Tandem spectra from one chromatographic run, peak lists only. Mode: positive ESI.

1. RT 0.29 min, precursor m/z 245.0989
picco 245.0986 int. 52
picco 230.0742 int. 27
picco 209.0746 int. 11
picco 186.0813 int. 100
picco 184.0652 int. 25
picco 168.0691 int. 8
picco 155.0596 int. 10
picco 150.0570 int. 19
picco 138.0528 int. 8
picco 137.0480 int. 35

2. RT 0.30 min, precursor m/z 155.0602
picco 155.0598 int. 39
picco 137.0470 int. 8
picco 111.0635 int. 6
picco 110.0572 int. 56
picco 109.0499 int. 100
picco 95.0327 int. 17
picco 68.0177 int. 4

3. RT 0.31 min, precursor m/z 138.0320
picco 138.0321 int. 100
picco 136.0159 int. 6
picco 110.0342 int. 14
picco 96.0170 int. 7
picco 95.0420 int. 7
picco 94.0369 int. 55
picco 93.0296 int. 19
picco 92.0216 int. 43
picco 79.0117 int. 7
picco 78.0039 int. 11

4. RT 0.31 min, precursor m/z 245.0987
picco 245.0989 int. 45
picco 230.0742 int. 33
picco 214.1636 int. 11
picco 187.0835 int. 12
picco 186.0815 int. 100
picco 184.0658 int. 22
picco 168.0701 int. 11
picco 151.0627 int. 10
picco 150.0569 int. 29
picco 137.0470 int. 28

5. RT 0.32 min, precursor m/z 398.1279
picco 381.0976 int. 9
picco 325.1078 int. 10
picco 190.0303 int. 8
picco 176.0505 int. 12
picco 165.0534 int. 10
picco 164.0506 int. 100
picco 163.0401 int. 8
picco 162.0341 int. 41
picco 148.0296 int. 8
picco 146.0373 int. 16

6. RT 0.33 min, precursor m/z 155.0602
picco 155.0602 int. 35
picco 137.0473 int. 8
picco 111.0651 int. 7
picco 110.0576 int. 55
picco 109.0497 int. 100
picco 96.0355 int. 2
picco 95.0325 int. 20
picco 68.0171 int. 3

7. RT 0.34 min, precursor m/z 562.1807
picco 382.1040 int. 21
picco 381.1004 int. 100
picco 353.1041 int. 25
picco 352.0728 int. 14
picco 325.1084 int. 39
picco 190.0316 int. 12
picco 177.0582 int. 20
picco 176.0514 int. 29
picco 164.0503 int. 47
picco 162.0338 int. 26

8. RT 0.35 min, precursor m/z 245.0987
picco 245.0992 int. 62
picco 230.0743 int. 34
picco 209.0763 int. 17
picco 187.0851 int. 14
picco 186.0813 int. 100
picco 185.0723 int. 12
picco 184.0659 int. 33
picco 163.0643 int. 13
picco 150.0562 int. 36
picco 137.0480 int. 42

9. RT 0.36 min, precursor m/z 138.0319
picco 138.0318 int. 100
picco 110.0331 int. 16
picco 96.0184 int. 6
picco 94.0368 int. 57
picco 93.0285 int. 20
picco 92.0214 int. 44
picco 80.0191 int. 4
picco 78.0040 int. 11
picco 67.0223 int. 4
picco 65.0049 int. 9

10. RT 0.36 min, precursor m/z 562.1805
picco 382.1051 int. 26
picco 381.1001 int. 100
picco 353.1056 int. 19
picco 352.0724 int. 11
picco 326.1125 int. 10
picco 325.1072 int. 46
picco 177.0581 int. 22
picco 176.0519 int. 24
picco 164.0503 int. 60
picco 162.0342 int. 31

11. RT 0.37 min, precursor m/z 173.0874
picco 158.0640 int. 12
picco 157.0536 int. 9
picco 145.0636 int. 9
picco 144.0586 int. 100
picco 143.0506 int. 14
picco 130.0427 int. 21
picco 98.9770 int. 10
picco 98.0700 int. 11
picco 90.8749 int. 11
picco 80.9629 int. 8

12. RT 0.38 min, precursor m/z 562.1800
picco 382.1052 int. 26
picco 381.0996 int. 100
picco 380.1153 int. 12
picco 353.1039 int. 27
picco 352.0735 int. 12
picco 325.1075 int. 46
picco 177.0587 int. 36
picco 176.0506 int. 34
picco 164.0511 int. 70
picco 162.0340 int. 40

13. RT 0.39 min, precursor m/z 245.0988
picco 245.1006 int. 43
picco 230.0743 int. 36
picco 214.1637 int. 14
picco 186.0813 int. 100
picco 185.0715 int. 13
picco 184.0676 int. 17
picco 155.0610 int. 11
picco 137.0478 int. 38
picco 105.0434 int. 10
picco 91.0257 int. 10

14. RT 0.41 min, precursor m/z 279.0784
picco 279.0773 int. 17
picco 213.0960 int. 21
picco 204.0259 int. 55
picco 186.0141 int. 41
picco 155.9897 int. 53
picco 125.0654 int. 6
picco 124.0626 int. 100
picco 122.0464 int. 6
picco 108.0180 int. 59
picco 92.0211 int. 29

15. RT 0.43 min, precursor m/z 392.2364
picco 392.2343 int. 92
picco 390.2599 int. 84
picco 390.2146 int. 64
picco 375.1726 int. 78
picco 358.2291 int. 58
picco 159.0593 int. 60
picco 147.0574 int. 62
picco 135.0559 int. 66
picco 124.0883 int. 100
picco 93.0420 int. 72

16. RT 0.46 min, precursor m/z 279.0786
picco 279.0769 int. 10
picco 213.0965 int. 15
picco 204.0265 int. 42
picco 186.0144 int. 27
picco 155.9896 int. 44
picco 124.0623 int. 100
picco 122.0465 int. 7
picco 108.0182 int. 55
picco 95.0333 int. 6
picco 92.0215 int. 28

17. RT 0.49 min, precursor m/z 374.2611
picco 374.2610 int. 100
picco 317.1238 int. 10
picco 185.0782 int. 9
picco 175.0577 int. 9
picco 161.0756 int. 12
picco 159.0594 int. 11
picco 147.0969 int. 12
picco 131.0619 int. 10
picco 121.0772 int. 10
picco 105.0429 int. 9

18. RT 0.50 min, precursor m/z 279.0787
picco 279.0791 int. 12
picco 213.0970 int. 14
picco 204.0272 int. 52
picco 186.0134 int. 25
picco 155.9911 int. 36
picco 124.0626 int. 100
picco 123.0524 int. 10
picco 122.0453 int. 11
picco 108.0183 int. 48
picco 92.0213 int. 23

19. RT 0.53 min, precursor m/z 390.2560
picco 390.2582 int. 100
picco 388.2409 int. 42
picco 373.1881 int. 35
picco 291.1063 int. 35
picco 165.0708 int. 37
picco 163.0554 int. 40
picco 161.0756 int. 46
picco 157.0793 int. 43
picco 147.0575 int. 36
picco 139.0526 int. 27

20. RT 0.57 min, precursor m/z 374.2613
picco 374.2609 int. 100
picco 359.1754 int. 39
picco 356.2452 int. 16
picco 191.0869 int. 16
picco 175.0927 int. 14
picco 163.0536 int. 15
picco 147.0570 int. 16
picco 107.0601 int. 15
picco 105.0422 int. 16
picco 93.0409 int. 15

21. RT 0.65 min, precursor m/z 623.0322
picco 623.0320 int. 100
picco 558.0141 int. 29
picco 541.0069 int. 11
picco 540.0042 int. 83
picco 477.9854 int. 29
picco 475.9900 int. 19
picco 455.9836 int. 16
picco 415.9662 int. 13
picco 413.9703 int. 11
picco 393.9643 int. 19

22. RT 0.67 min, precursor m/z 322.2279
picco 322.2274 int. 48
picco 175.0918 int. 48
picco 173.1125 int. 26
picco 145.0778 int. 25
picco 139.0518 int. 35
picco 133.0778 int. 65
picco 126.0681 int. 43
picco 107.0589 int. 39
picco 105.0436 int. 41
picco 98.0326 int. 100

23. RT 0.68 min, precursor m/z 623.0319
picco 623.0319 int. 100
picco 558.0150 int. 27
picco 540.0045 int. 81
picco 477.9847 int. 32
picco 475.9897 int. 19
picco 455.9827 int. 17
picco 415.9661 int. 11
picco 413.9708 int. 12
picco 393.9631 int. 18
picco 331.9443 int. 9

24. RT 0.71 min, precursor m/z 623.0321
picco 623.0317 int. 100
picco 558.0156 int. 27
picco 541.0055 int. 10
picco 540.0035 int. 81
picco 477.9859 int. 31
picco 475.9894 int. 17
picco 455.9818 int. 14
picco 415.9663 int. 11
picco 413.9710 int. 11
picco 393.9645 int. 18

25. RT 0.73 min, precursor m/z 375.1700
picco 375.1700 int. 100
picco 373.1912 int. 27
picco 359.1725 int. 21
picco 317.1258 int. 45
picco 289.1278 int. 18
picco 275.1133 int. 28
picco 209.1146 int. 21
picco 133.0786 int. 17
picco 107.0592 int. 16
picco 105.0427 int. 16

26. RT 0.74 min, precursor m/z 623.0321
picco 623.0318 int. 100
picco 558.0148 int. 27
picco 540.0039 int. 82
picco 477.9862 int. 33
picco 475.9904 int. 18
picco 455.9837 int. 18
picco 415.9663 int. 12
picco 413.9718 int. 14
picco 393.9637 int. 18
picco 331.9436 int. 10

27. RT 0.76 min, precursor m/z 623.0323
picco 623.0319 int. 100
picco 558.0153 int. 28
picco 540.0038 int. 88
picco 477.9853 int. 33
picco 475.9886 int. 20
picco 455.9822 int. 17
picco 415.9668 int. 13
picco 413.9697 int. 12
picco 393.9648 int. 18
picco 331.9442 int. 10

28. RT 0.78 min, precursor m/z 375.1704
picco 375.1707 int. 97
picco 373.1902 int. 41
picco 373.1527 int. 16
picco 359.1783 int. 12
picco 318.1293 int. 15
picco 317.1251 int. 100
picco 177.0705 int. 10
picco 145.0786 int. 8
picco 143.0626 int. 10
picco 131.0611 int. 11

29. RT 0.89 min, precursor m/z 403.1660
picco 403.1708 int. 100
picco 401.1859 int. 37
picco 401.1530 int. 48
picco 387.1703 int. 74
picco 373.1501 int. 42
picco 371.1712 int. 38
picco 359.1735 int. 37
picco 359.1384 int. 42
picco 357.1202 int. 34
picco 301.1298 int. 47

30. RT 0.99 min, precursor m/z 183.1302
picco 176.9664 int. 8
picco 169.0751 int. 6
picco 158.9501 int. 9
picco 140.9383 int. 10
picco 115.9508 int. 5
picco 113.9364 int. 11
picco 105.0468 int. 7
picco 97.9417 int. 18
picco 73.0537 int. 8
picco 72.0497 int. 100

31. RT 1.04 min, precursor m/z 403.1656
picco 403.1669 int. 100
picco 401.1849 int. 35
picco 401.1516 int. 36
picco 373.1540 int. 37
picco 371.1783 int. 22
picco 355.1438 int. 28
picco 345.1591 int. 32
picco 331.1424 int. 25
picco 329.1590 int. 21
picco 291.1109 int. 23

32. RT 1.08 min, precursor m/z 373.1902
picco 373.1898 int. 100
picco 371.1741 int. 46
picco 371.1333 int. 9
picco 343.1817 int. 17
picco 329.1603 int. 9
picco 275.1125 int. 9
picco 213.1122 int. 9
picco 145.0786 int. 10
picco 121.0420 int. 11
picco 105.0426 int. 11

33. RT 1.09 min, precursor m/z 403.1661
picco 403.1675 int. 67
picco 401.1868 int. 31
picco 401.1515 int. 45
picco 387.1694 int. 32
picco 373.1570 int. 36
picco 371.1743 int. 31
picco 358.2294 int. 100
picco 345.1576 int. 33
picco 341.1265 int. 27
picco 301.1659 int. 24

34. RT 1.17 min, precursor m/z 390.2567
picco 390.2565 int. 86
picco 388.1742 int. 73
picco 371.1723 int. 100
picco 357.1598 int. 65
picco 343.1420 int. 69
picco 317.1287 int. 58
picco 247.1210 int. 54
picco 173.0769 int. 53
picco 143.0620 int. 54
picco 107.0584 int. 70

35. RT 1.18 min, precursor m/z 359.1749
picco 359.1739 int. 100
picco 357.1937 int. 32
picco 302.1313 int. 9
picco 301.1308 int. 27
picco 163.0525 int. 8
picco 159.0943 int. 10
picco 157.0816 int. 7
picco 145.0784 int. 13
picco 135.0566 int. 8
picco 119.0595 int. 8

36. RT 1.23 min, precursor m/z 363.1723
picco 169.0805 int. 60
picco 161.0741 int. 59
picco 149.0738 int. 58
picco 147.0592 int. 62
picco 145.0788 int. 66
picco 135.0574 int. 79
picco 133.0776 int. 79
picco 131.0609 int. 75
picco 119.0599 int. 68
picco 105.0429 int. 100

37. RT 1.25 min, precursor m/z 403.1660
picco 403.1659 int. 14
picco 401.1857 int. 7
picco 387.1709 int. 8
picco 373.1567 int. 6
picco 371.1754 int. 9
picco 371.1393 int. 8
picco 370.1616 int. 18
picco 369.1583 int. 100
picco 329.1238 int. 6
picco 257.0639 int. 9

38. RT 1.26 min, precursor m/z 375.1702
picco 375.1703 int. 16
picco 373.1888 int. 13
picco 373.1574 int. 6
picco 357.1953 int. 5
picco 344.1444 int. 5
picco 343.1425 int. 19
picco 329.1608 int. 5
picco 247.1153 int. 5
picco 204.0531 int. 7
picco 203.0504 int. 100

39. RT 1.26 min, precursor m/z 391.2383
picco 391.2361 int. 100
picco 389.1856 int. 69
picco 371.1751 int. 14
picco 359.1792 int. 9
picco 343.1413 int. 10
picco 341.1620 int. 8
picco 275.1120 int. 11
picco 231.0839 int. 8
picco 133.0779 int. 8
picco 105.0432 int. 8

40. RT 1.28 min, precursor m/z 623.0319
picco 623.0314 int. 100
picco 558.0148 int. 27
picco 540.0048 int. 90
picco 477.9851 int. 32
picco 475.9890 int. 19
picco 455.9830 int. 16
picco 415.9659 int. 10
picco 413.9709 int. 12
picco 393.9637 int. 17
picco 331.9444 int. 10

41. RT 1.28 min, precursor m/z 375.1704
picco 375.1696 int. 32
picco 373.1898 int. 19
picco 373.1537 int. 8
picco 343.1428 int. 27
picco 275.1163 int. 6
picco 247.1171 int. 6
picco 204.0522 int. 7
picco 203.0503 int. 100
picco 149.0354 int. 4
picco 105.0441 int. 4

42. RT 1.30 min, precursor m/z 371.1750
picco 371.1739 int. 100
picco 369.1936 int. 14
picco 369.1623 int. 8
picco 341.1624 int. 9
picco 327.1441 int. 11
picco 313.1345 int. 9
picco 203.0521 int. 16
picco 157.0814 int. 8
picco 145.0819 int. 10
picco 95.0570 int. 8

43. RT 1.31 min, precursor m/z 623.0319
picco 623.0314 int. 100
picco 558.0153 int. 26
picco 540.0042 int. 85
picco 477.9863 int. 33
picco 475.9893 int. 18
picco 455.9830 int. 18
picco 415.9668 int. 11
picco 413.9708 int. 11
picco 393.9648 int. 18
picco 331.9435 int. 10

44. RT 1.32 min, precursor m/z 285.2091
picco 227.1641 int. 63
picco 185.1144 int. 61
picco 171.0971 int. 71
picco 159.0960 int. 68
picco 157.0796 int. 82
picco 147.0956 int. 57
picco 145.0788 int. 100
picco 119.0611 int. 61
picco 107.0589 int. 75
picco 105.0433 int. 55

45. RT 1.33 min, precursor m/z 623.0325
picco 623.0317 int. 100
picco 558.0154 int. 29
picco 540.0044 int. 83
picco 477.9852 int. 32
picco 475.9895 int. 18
picco 455.9818 int. 17
picco 415.9660 int. 11
picco 413.9708 int. 12
picco 393.9634 int. 18
picco 331.9428 int. 10

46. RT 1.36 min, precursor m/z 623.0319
picco 623.0319 int. 100
picco 558.0156 int. 28
picco 540.0040 int. 82
picco 477.9849 int. 32
picco 475.9905 int. 20
picco 455.9822 int. 16
picco 415.9658 int. 11
picco 413.9709 int. 12
picco 393.9633 int. 18
picco 331.9439 int. 11

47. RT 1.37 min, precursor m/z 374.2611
picco 374.2638 int. 100
picco 372.1724 int. 30
picco 359.1766 int. 35
picco 357.1611 int. 37
picco 355.1756 int. 32
picco 247.1160 int. 31
picco 203.0510 int. 34
picco 149.0747 int. 29
picco 147.0590 int. 40
picco 107.0584 int. 32

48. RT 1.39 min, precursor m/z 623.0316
picco 623.0322 int. 100
picco 558.0144 int. 30
picco 540.0038 int. 88
picco 477.9858 int. 33
picco 475.9898 int. 19
picco 455.9824 int. 18
picco 415.9673 int. 12
picco 413.9715 int. 12
picco 393.9636 int. 19
picco 331.9446 int. 11

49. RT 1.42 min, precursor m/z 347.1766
picco 177.0712 int. 74
picco 165.0703 int. 74
picco 161.0750 int. 70
picco 157.0812 int. 83
picco 145.0780 int. 67
picco 135.0574 int. 100
picco 133.0772 int. 84
picco 131.0619 int. 72
picco 119.0600 int. 88
picco 105.0440 int. 76

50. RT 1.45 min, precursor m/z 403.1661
picco 403.1612 int. 10
picco 401.1829 int. 7
picco 387.1738 int. 5
picco 373.1599 int. 4
picco 371.1746 int. 8
picco 370.1629 int. 18
picco 369.1587 int. 100
picco 357.1611 int. 6
picco 257.0654 int. 5
picco 245.0644 int. 5

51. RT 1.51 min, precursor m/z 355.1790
picco 355.1807 int. 100
picco 161.0749 int. 10
picco 157.0817 int. 15
picco 153.0695 int. 12
picco 145.0830 int. 10
picco 123.0559 int. 15
picco 119.0596 int. 13
picco 109.0389 int. 10
picco 105.0433 int. 12
picco 93.0409 int. 12

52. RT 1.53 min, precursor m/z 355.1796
picco 355.1762 int. 100
picco 159.0591 int. 9
picco 142.0545 int. 11
picco 135.0577 int. 9
picco 131.0611 int. 13
picco 121.0743 int. 11
picco 119.0600 int. 10
picco 105.0425 int. 10
picco 95.0585 int. 11
picco 81.0391 int. 11

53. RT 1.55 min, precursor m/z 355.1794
picco 355.1793 int. 100
picco 197.1127 int. 5
picco 161.0768 int. 10
picco 157.0774 int. 7
picco 151.0506 int. 5
picco 147.0586 int. 5
picco 137.0381 int. 5
picco 121.0766 int. 5
picco 119.0615 int. 9
picco 107.0582 int. 7

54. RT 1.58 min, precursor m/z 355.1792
picco 355.1789 int. 100
picco 185.1127 int. 8
picco 159.0943 int. 9
picco 147.0961 int. 7
picco 147.0572 int. 10
picco 133.0774 int. 10
picco 121.0761 int. 7
picco 107.0593 int. 11
picco 105.0421 int. 7
picco 91.0252 int. 6

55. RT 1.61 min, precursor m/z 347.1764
picco 173.0763 int. 80
picco 157.0799 int. 73
picco 149.0740 int. 79
picco 145.0798 int. 89
picco 143.0637 int. 93
picco 135.0569 int. 71
picco 119.0607 int. 100
picco 107.0590 int. 72
picco 105.0435 int. 90
picco 93.0416 int. 77

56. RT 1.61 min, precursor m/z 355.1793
picco 355.1768 int. 100
picco 195.1018 int. 10
picco 155.0630 int. 11
picco 147.0565 int. 11
picco 133.0766 int. 14
picco 131.0619 int. 10
picco 121.0769 int. 14
picco 119.0593 int. 16
picco 107.0602 int. 15
picco 105.0436 int. 9

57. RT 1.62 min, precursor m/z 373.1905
picco 373.1896 int. 100
picco 371.1746 int. 78
picco 353.9506 int. 11
picco 317.1269 int. 13
picco 273.1288 int. 8
picco 247.9169 int. 12
picco 203.0887 int. 12
picco 147.0580 int. 8
picco 121.0380 int. 9
picco 105.0432 int. 9

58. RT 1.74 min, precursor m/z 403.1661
picco 403.1650 int. 25
picco 401.2208 int. 8
picco 401.1848 int. 28
picco 387.1701 int. 8
picco 371.1407 int. 16
picco 370.1609 int. 16
picco 369.1593 int. 100
picco 303.1097 int. 13
picco 287.1132 int. 8
picco 257.0653 int. 11

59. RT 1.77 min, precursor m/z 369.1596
picco 369.1591 int. 100
picco 177.0715 int. 2
picco 161.0763 int. 2
picco 159.0924 int. 2
picco 151.0551 int. 2
picco 149.0757 int. 2
picco 143.0614 int. 1
picco 131.0626 int. 2
picco 123.0557 int. 2
picco 109.0374 int. 3

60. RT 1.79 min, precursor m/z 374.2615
picco 374.2621 int. 100
picco 372.1784 int. 28
picco 301.1286 int. 22
picco 189.0714 int. 24
picco 133.0767 int. 26
picco 131.0626 int. 26
picco 121.0764 int. 22
picco 121.0395 int. 21
picco 119.0606 int. 23
picco 93.0415 int. 30

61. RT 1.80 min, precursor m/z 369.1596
picco 369.1580 int. 100
picco 183.0960 int. 3
picco 163.0936 int. 3
picco 161.1089 int. 3
picco 161.0728 int. 3
picco 147.0579 int. 4
picco 143.0622 int. 3
picco 133.0766 int. 4
picco 119.0617 int. 3
picco 93.0422 int. 3

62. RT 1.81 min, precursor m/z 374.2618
picco 374.2593 int. 100
picco 372.1758 int. 59
picco 371.1720 int. 26
picco 341.1657 int. 28
picco 315.1477 int. 20
picco 301.1266 int. 28
picco 287.1133 int. 20
picco 161.0765 int. 22
picco 157.0813 int. 25
picco 121.0751 int. 22

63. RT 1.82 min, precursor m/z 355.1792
picco 355.1787 int. 100
picco 275.1187 int. 8
picco 183.0997 int. 7
picco 171.0984 int. 12
picco 161.1130 int. 8
picco 153.0696 int. 11
picco 147.0949 int. 9
picco 143.0637 int. 15
picco 119.0596 int. 12
picco 107.0590 int. 11

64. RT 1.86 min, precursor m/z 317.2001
picco 171.0980 int. 72
picco 159.0956 int. 77
picco 147.0951 int. 82
picco 145.0792 int. 86
picco 143.0632 int. 69
picco 133.0778 int. 89
picco 131.0620 int. 68
picco 119.0603 int. 95
picco 107.0593 int. 100
picco 105.0433 int. 86

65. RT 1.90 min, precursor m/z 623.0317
picco 623.0322 int. 100
picco 558.0148 int. 27
picco 541.0067 int. 9
picco 540.0036 int. 83
picco 477.9846 int. 32
picco 475.9897 int. 17
picco 455.9821 int. 16
picco 415.9659 int. 12
picco 413.9704 int. 12
picco 393.9634 int. 20

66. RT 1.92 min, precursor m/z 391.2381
picco 391.2384 int. 100
picco 389.1858 int. 15
picco 373.1885 int. 5
picco 371.1788 int. 4
picco 207.0822 int. 12
picco 205.1016 int. 2
picco 177.0685 int. 31
picco 175.0923 int. 3
picco 169.0822 int. 2
picco 131.0620 int. 3

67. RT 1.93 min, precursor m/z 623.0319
picco 623.0319 int. 100
picco 558.0156 int. 31
picco 540.0042 int. 83
picco 477.9851 int. 30
picco 475.9904 int. 19
picco 455.9829 int. 17
picco 415.9672 int. 13
picco 413.9715 int. 12
picco 393.9641 int. 18
picco 331.9444 int. 10

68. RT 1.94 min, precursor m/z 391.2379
picco 391.2381 int. 100
picco 389.1892 int. 11
picco 373.2280 int. 3
picco 373.1910 int. 6
picco 371.1817 int. 4
picco 317.1616 int. 4
picco 207.0798 int. 9
picco 178.0697 int. 3
picco 177.0689 int. 21
picco 157.0802 int. 2

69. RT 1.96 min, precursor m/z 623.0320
picco 623.0321 int. 100
picco 558.0157 int. 29
picco 540.0042 int. 87
picco 477.9857 int. 36
picco 475.9898 int. 18
picco 455.9823 int. 18
picco 415.9651 int. 11
picco 413.9710 int. 11
picco 393.9640 int. 19
picco 331.9441 int. 11

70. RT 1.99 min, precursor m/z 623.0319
picco 623.0322 int. 100
picco 558.0159 int. 29
picco 540.0043 int. 87
picco 477.9858 int. 33
picco 475.9902 int. 21
picco 455.9834 int. 19
picco 415.9673 int. 12
picco 413.9703 int. 13
picco 393.9643 int. 21
picco 331.9438 int. 10

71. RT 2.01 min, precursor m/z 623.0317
picco 623.0320 int. 100
picco 558.0164 int. 27
picco 540.0036 int. 81
picco 477.9854 int. 31
picco 475.9899 int. 19
picco 455.9829 int. 17
picco 415.9661 int. 12
picco 413.9714 int. 12
picco 393.9636 int. 20
picco 331.9434 int. 10

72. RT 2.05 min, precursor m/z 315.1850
picco 161.0751 int. 88
picco 149.0738 int. 66
picco 147.0939 int. 68
picco 145.0777 int. 91
picco 143.0649 int. 72
picco 133.0779 int. 100
picco 131.0614 int. 89
picco 119.0611 int. 79
picco 107.0596 int. 91
picco 105.0429 int. 73

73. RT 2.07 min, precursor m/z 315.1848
picco 177.0712 int. 59
picco 161.0750 int. 94
picco 159.0959 int. 62
picco 147.0593 int. 67
picco 145.0782 int. 87
picco 143.0619 int. 60
picco 133.0775 int. 100
picco 131.0612 int. 60
picco 119.0597 int. 93
picco 105.0438 int. 73

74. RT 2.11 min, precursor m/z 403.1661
picco 401.1863 int. 100
picco 371.1761 int. 70
picco 371.1373 int. 43
picco 369.1584 int. 60
picco 357.1564 int. 82
picco 299.1147 int. 54
picco 287.1120 int. 43
picco 273.0958 int. 43
picco 215.0524 int. 58
picco 207.1094 int. 24

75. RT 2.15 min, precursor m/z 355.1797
picco 355.1789 int. 100
picco 339.1829 int. 7
picco 173.1126 int. 5
picco 169.0827 int. 6
picco 159.0943 int. 6
picco 147.0939 int. 6
picco 121.0793 int. 5
picco 119.0615 int. 5
picco 107.0586 int. 9
picco 105.0427 int. 6

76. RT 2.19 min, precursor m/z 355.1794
picco 355.1786 int. 100
picco 353.1612 int. 11
picco 153.0670 int. 18
picco 145.0775 int. 11
picco 145.0434 int. 9
picco 143.0641 int. 11
picco 133.0775 int. 10
picco 131.0630 int. 9
picco 105.0426 int. 9
picco 93.0434 int. 12

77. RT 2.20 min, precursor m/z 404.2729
picco 404.2728 int. 100
picco 371.1772 int. 36
picco 359.2100 int. 48
picco 357.1572 int. 43
picco 215.0516 int. 43
picco 161.0762 int. 48
picco 153.0334 int. 68
picco 147.0951 int. 38
picco 133.0785 int. 48
picco 119.0601 int. 37

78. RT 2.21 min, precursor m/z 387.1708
picco 387.1714 int. 100
picco 385.1949 int. 19
picco 385.1554 int. 26
picco 359.1807 int. 34
picco 353.1641 int. 34
picco 341.1626 int. 40
picco 341.1270 int. 80
picco 339.1473 int. 18
picco 275.1146 int. 18
picco 203.0497 int. 24

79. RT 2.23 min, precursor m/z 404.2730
picco 404.2719 int. 100
picco 371.1731 int. 45
picco 359.2122 int. 74
picco 357.1620 int. 50
picco 189.0734 int. 46
picco 161.0747 int. 79
picco 159.0946 int. 46
picco 153.0333 int. 49
picco 133.0785 int. 56
picco 119.0600 int. 43

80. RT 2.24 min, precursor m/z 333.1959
picco 175.0923 int. 71
picco 161.0749 int. 72
picco 159.0957 int. 99
picco 157.0798 int. 70
picco 149.0728 int. 74
picco 145.0796 int. 88
picco 133.0771 int. 86
picco 131.0617 int. 73
picco 119.0607 int. 93
picco 105.0427 int. 100

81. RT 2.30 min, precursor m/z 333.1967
picco 173.0773 int. 69
picco 161.0751 int. 74
picco 159.0953 int. 100
picco 157.0794 int. 88
picco 145.0777 int. 69
picco 135.0564 int. 74
picco 131.0611 int. 79
picco 119.0602 int. 86
picco 107.0595 int. 70
picco 105.0435 int. 95

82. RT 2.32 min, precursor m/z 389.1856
picco 389.1862 int. 36
picco 387.1713 int. 25
picco 373.1871 int. 11
picco 359.1787 int. 11
picco 345.1562 int. 10
picco 331.1769 int. 34
picco 276.1166 int. 18
picco 275.1129 int. 100
picco 203.0497 int. 23
picco 163.0525 int. 9

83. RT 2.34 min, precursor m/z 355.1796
picco 355.1814 int. 100
picco 175.0927 int. 7
picco 169.0804 int. 6
picco 161.0760 int. 7
picco 157.0779 int. 5
picco 149.0739 int. 5
picco 133.0759 int. 8
picco 131.0601 int. 6
picco 107.0583 int. 7
picco 105.0428 int. 6

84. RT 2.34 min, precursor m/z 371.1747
picco 371.1739 int. 100
picco 369.1980 int. 5
picco 369.1578 int. 10
picco 173.1122 int. 6
picco 161.0750 int. 6
picco 145.0784 int. 6
picco 123.0550 int. 8
picco 121.0770 int. 5
picco 107.0600 int. 9
picco 105.0438 int. 10

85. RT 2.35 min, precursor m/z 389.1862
picco 389.1877 int. 33
picco 387.2040 int. 12
picco 387.1715 int. 13
picco 357.1610 int. 7
picco 353.1618 int. 5
picco 331.1777 int. 16
picco 276.1160 int. 11
picco 275.1133 int. 100
picco 215.0514 int. 5
picco 203.0501 int. 27

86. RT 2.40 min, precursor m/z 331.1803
picco 177.0717 int. 85
picco 161.0754 int. 84
picco 157.0796 int. 86
picco 147.0580 int. 78
picco 145.0793 int. 99
picco 135.0568 int. 92
picco 133.0774 int. 71
picco 131.0626 int. 78
picco 119.0601 int. 100
picco 105.0437 int. 75

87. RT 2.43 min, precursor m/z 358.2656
picco 358.2670 int. 100
picco 356.2502 int. 25
picco 356.2175 int. 39
picco 356.1832 int. 27
picco 195.1002 int. 24
picco 169.0796 int. 24
picco 159.0958 int. 25
picco 145.0796 int. 34
picco 119.0627 int. 26
picco 93.0424 int. 24

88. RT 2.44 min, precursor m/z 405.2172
picco 405.2186 int. 38
picco 403.2033 int. 9
picco 389.1860 int. 5
picco 374.1924 int. 19
picco 373.1901 int. 100
picco 371.1742 int. 5
picco 357.1580 int. 4
picco 345.1921 int. 4
picco 327.1832 int. 12
picco 231.1188 int. 3

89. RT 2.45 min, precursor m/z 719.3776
picco 373.1903 int. 40
picco 372.1783 int. 21
picco 371.1744 int. 100
picco 370.1674 int. 54
picco 369.1595 int. 36
picco 354.1702 int. 13
picco 353.1631 int. 18
picco 339.1469 int. 11
picco 257.1023 int. 19
picco 173.0381 int. 11

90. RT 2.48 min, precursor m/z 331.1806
picco 177.0713 int. 87
picco 161.0753 int. 86
picco 157.0796 int. 79
picco 145.0793 int. 82
picco 135.0569 int. 95
picco 133.0774 int. 83
picco 131.0618 int. 100
picco 119.0602 int. 89
picco 107.0587 int. 82
picco 105.0433 int. 87

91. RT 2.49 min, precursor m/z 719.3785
picco 375.2073 int. 8
picco 373.1903 int. 25
picco 372.1786 int. 23
picco 371.1744 int. 100
picco 370.1649 int. 17
picco 369.1596 int. 26
picco 360.2069 int. 11
picco 339.1464 int. 7
picco 326.1352 int. 8
picco 325.1308 int. 44

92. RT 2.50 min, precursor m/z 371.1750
picco 371.1747 int. 21
picco 369.1597 int. 4
picco 353.1635 int. 4
picco 339.1463 int. 15
picco 327.1367 int. 3
picco 326.1349 int. 12
picco 325.1308 int. 100
picco 257.1005 int. 8
picco 187.0542 int. 3
picco 173.0372 int. 8

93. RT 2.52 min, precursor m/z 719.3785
picco 373.1898 int. 15
picco 372.1776 int. 21
picco 371.1751 int. 100
picco 370.1656 int. 22
picco 369.1598 int. 27
picco 360.2061 int. 23
picco 354.1715 int. 10
picco 353.1646 int. 9
picco 325.1315 int. 30
picco 257.1010 int. 12

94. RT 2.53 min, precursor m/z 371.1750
picco 371.1747 int. 44
picco 369.1593 int. 19
picco 339.1459 int. 20
picco 326.1326 int. 15
picco 325.1315 int. 100
picco 271.1176 int. 6
picco 257.1005 int. 28
picco 189.0711 int. 10
picco 173.0382 int. 27
picco 161.0737 int. 6

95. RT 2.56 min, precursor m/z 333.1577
picco 333.1577 int. 100
picco 175.0933 int. 26
picco 171.0962 int. 26
picco 149.0741 int. 27
picco 145.0781 int. 39
picco 143.0627 int. 25
picco 133.0779 int. 31
picco 119.0606 int. 33
picco 107.0589 int. 24
picco 105.0430 int. 35

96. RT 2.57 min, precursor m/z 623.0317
picco 623.0320 int. 100
picco 558.0155 int. 22
picco 541.0062 int. 8
picco 540.0045 int. 74
picco 477.9860 int. 29
picco 475.9897 int. 14
picco 455.9823 int. 11
picco 415.9661 int. 9
picco 413.9706 int. 10
picco 393.9644 int. 15

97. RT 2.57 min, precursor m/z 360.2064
picco 360.2057 int. 100
picco 358.1967 int. 11
picco 342.1982 int. 7
picco 183.0993 int. 6
picco 161.0758 int. 6
picco 159.0943 int. 7
picco 149.0752 int. 6
picco 145.0785 int. 7
picco 135.0592 int. 6
picco 107.0590 int. 7

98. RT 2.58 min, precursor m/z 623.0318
picco 623.0321 int. 100
picco 558.0161 int. 26
picco 541.0072 int. 11
picco 540.0047 int. 82
picco 477.9858 int. 31
picco 475.9902 int. 18
picco 455.9829 int. 16
picco 415.9673 int. 12
picco 413.9697 int. 11
picco 393.9640 int. 20

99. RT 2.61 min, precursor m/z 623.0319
picco 623.0317 int. 100
picco 558.0156 int. 27
picco 540.0037 int. 77
picco 477.9857 int. 29
picco 475.9904 int. 16
picco 455.9835 int. 19
picco 415.9662 int. 10
picco 413.9709 int. 11
picco 393.9641 int. 18
picco 331.9444 int. 10

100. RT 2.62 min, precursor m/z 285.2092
picco 227.1626 int. 80
picco 175.0911 int. 65
picco 171.0972 int. 76
picco 159.0966 int. 96
picco 157.0803 int. 99
picco 145.0790 int. 82
picco 143.0627 int. 62
picco 133.0770 int. 83
picco 119.0604 int. 100
picco 105.0436 int. 79

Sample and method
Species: Sarcophyton glaucum
Acquired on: maXis
Study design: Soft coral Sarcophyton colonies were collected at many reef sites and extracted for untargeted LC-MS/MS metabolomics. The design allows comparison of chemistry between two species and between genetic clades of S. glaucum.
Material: soft coral tissue, dried
Method: C18 reverse phase, ESI positive, maXis
Extract: dichloromethane-methanol (1:1)
Latitude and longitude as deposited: 7.70 N, 134.56 E
Genotype: clade D
Data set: Sarcophyton coral samples from Palau
